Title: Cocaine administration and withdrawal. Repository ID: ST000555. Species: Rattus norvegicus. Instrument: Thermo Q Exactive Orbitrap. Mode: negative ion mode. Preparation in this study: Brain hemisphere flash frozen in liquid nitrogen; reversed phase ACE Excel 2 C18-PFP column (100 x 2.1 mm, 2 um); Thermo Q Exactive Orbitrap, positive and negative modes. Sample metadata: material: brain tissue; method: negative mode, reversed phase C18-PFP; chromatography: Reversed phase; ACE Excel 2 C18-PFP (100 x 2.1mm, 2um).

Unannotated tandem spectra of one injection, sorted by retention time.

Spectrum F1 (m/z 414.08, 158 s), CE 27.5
#1 190.06|16
#2 192.18|3
#3 293.05|3
#4 294.09|4
#5 334.19|4
#6 341.06|46
#7 353.12|35
#8 396.27|26
#9 397.09|100

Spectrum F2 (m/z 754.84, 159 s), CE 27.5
#1 711.06|18
#2 718.04|11
#3 723.81|4
#4 733.14|100
#5 734.07|6
#6 739.84|15
#7 740.55|15

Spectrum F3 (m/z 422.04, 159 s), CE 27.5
#1 334.17|5
#2 378.03|36
#3 404.99|100

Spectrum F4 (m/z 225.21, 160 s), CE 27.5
#1 80.95|18
#2 82.92|100
#3 84.04|6
#4 125.04|10
#5 143.05|22
#6 180.89|4
#7 192.01|7
#8 207.11|56
#9 208.23|8
#10 209.13|11

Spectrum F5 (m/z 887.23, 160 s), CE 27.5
#1 446.41|4
#2 554.42|5
#3 555.59|3
#4 654.31|4
#5 833.60|3
#6 846.33|7
#7 847.14|10
#8 848.03|3
#9 855.70|100
#10 856.65|33
#11 859.65|10
#12 860.75|6
#13 862.63|4
#14 863.82|4
#15 864.74|25
#16 865.59|7
#17 868.69|99
#18 869.61|29
#19 877.44|44
#20 878.21|19

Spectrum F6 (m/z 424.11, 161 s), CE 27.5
#1 379.10|10
#2 405.97|25
#3 407.10|100
#4 408.06|4

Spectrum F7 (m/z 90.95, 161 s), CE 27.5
#1 59.01|5
#2 70.95|9
#3 89.02|4
#4 90.88|100

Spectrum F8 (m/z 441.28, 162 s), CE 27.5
#1 340.16|7
#2 397.20|100
#3 398.35|18

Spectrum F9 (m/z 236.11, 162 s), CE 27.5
#1 88.00|100
#2 89.01|3
#3 146.95|73
#4 148.01|11
#5 163.94|35
#6 174.00|4
#7 191.25|4
#8 192.13|25
#9 192.98|7
#10 218.07|6
#11 220.04|7

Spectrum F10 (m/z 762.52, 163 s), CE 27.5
#1 651.46|100
#2 691.85|4
#3 697.84|21
#4 730.63|6
#5 743.21|4
#6 749.23|39

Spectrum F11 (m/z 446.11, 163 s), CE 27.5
#1 334.13|6
#2 364.15|14
#3 366.14|100
#4 367.18|17

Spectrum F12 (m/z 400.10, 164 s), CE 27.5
#1 190.09|10
#2 191.99|44
#3 206.98|19
#4 382.64|12
#5 383.25|100

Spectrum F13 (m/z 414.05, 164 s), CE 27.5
#1 282.07|3
#2 338.11|35
#3 355.03|100
#4 396.08|5
#5 397.02|4

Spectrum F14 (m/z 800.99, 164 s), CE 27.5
#1 383.01|12
#2 400.12|100

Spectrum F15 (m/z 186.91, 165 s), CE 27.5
#1 79.82|27
#2 80.86|21
#3 107.02|46
#4 169.09|2
#5 186.95|100

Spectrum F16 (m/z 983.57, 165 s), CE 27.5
#1 513.87|18
#2 730.48|15
#3 761.55|52
#4 798.58|14
#5 803.06|24
#6 850.41|28
#7 862.06|17
#8 884.09|16
#9 886.10|40
#10 892.30|17
#11 893.00|18
#12 895.80|21
#13 902.36|17
#14 929.54|19
#15 933.43|52
#16 934.38|29
#17 946.08|18
#18 964.41|47
#19 965.17|41
#20 966.19|100
#21 966.99|49
#22 974.64|25

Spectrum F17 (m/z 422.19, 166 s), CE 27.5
#1 287.15|3
#2 378.04|3
#3 405.12|100
#4 406.20|12

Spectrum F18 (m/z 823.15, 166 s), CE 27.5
#1 383.11|5
#2 400.09|43
#3 405.18|17
#4 422.20|49
#5 789.24|36
#6 805.58|11
#7 806.23|100

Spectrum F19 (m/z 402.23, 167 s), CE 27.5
#1 189.99|11
#2 191.18|16
#3 192.03|69
#4 193.02|67
#5 194.09|6
#6 206.98|28
#7 208.02|31
#8 384.03|100
#9 385.16|14

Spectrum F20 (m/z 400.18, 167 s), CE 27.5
#1 190.14|21
#2 192.00|100
#3 207.02|43
#4 383.09|87

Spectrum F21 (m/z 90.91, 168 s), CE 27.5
#1 58.99|7
#2 70.98|6
#3 88.91|4
#4 90.92|100

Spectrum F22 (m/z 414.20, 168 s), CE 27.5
#1 190.09|3
#2 282.21|5
#3 293.24|4
#4 326.11|3
#5 335.23|3
#6 336.19|4
#7 337.16|11
#8 338.13|44
#9 339.21|5
#10 341.14|14
#11 342.24|3
#12 352.30|7
#13 353.05|6
#14 355.08|100
#15 356.12|10
#16 369.15|16
#17 370.14|5
#18 395.16|4
#19 396.34|15
#20 397.17|28

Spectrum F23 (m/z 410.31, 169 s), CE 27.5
#1 127.97|21
#2 219.14|8
#3 263.13|38
#4 264.20|6
#5 281.08|97
#6 282.08|11
#7 366.23|7
#8 392.20|100
#9 393.21|19

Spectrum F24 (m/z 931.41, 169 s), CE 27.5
#1 630.40|4
#2 666.26|4
#3 710.33|10
#4 869.40|3
#5 895.33|16
#6 896.36|4
#7 913.37|100
#8 914.43|40

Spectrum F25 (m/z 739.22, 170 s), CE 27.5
#1 615.09|3
#2 637.19|5
#3 646.03|10
#4 665.58|4
#5 666.39|5
#6 699.06|19
#7 699.91|4
#8 708.16|100
#9 708.96|13
#10 710.29|9
#11 711.39|4
#12 717.01|11
#13 721.15|88
#14 722.00|14
#15 729.94|60

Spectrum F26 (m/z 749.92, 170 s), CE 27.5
#1 585.28|3
#2 626.04|3
#3 635.12|18
#4 648.56|3
#5 656.99|8
#6 657.95|5
#7 666.42|10
#8 685.60|3
#9 688.29|6
#10 689.55|4
#11 710.21|12
#12 711.18|5
#13 718.77|44
#14 719.50|53
#15 728.18|100
#16 728.86|20
#17 731.55|19
#18 732.52|9
#19 740.84|19
#20 741.61|6

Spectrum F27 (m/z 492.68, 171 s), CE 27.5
#1 167.04|13
#2 281.26|15
#3 309.79|10
#4 344.21|10
#5 354.63|17
#6 365.24|31
#7 374.15|41
#8 374.83|13
#9 411.03|8
#10 423.05|9
#11 430.44|100
#12 448.49|9
#13 449.40|25
#14 471.80|81
#15 473.63|11
#16 474.26|23
#17 474.99|12
#18 476.04|19
#19 477.96|53
#20 480.32|28
#21 481.77|11
#22 483.67|13

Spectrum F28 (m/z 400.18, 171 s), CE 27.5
#1 146.08|4
#2 190.03|19
#3 191.96|97
#4 194.25|3
#5 206.99|42
#6 217.19|4
#7 381.01|4
#8 382.52|17
#9 383.16|100

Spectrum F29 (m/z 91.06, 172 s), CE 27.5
#1 58.89|5
#2 70.88|7
#3 88.97|4
#4 91.01|100

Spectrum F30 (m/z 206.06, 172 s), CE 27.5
#1 161.15|13
#2 162.05|100
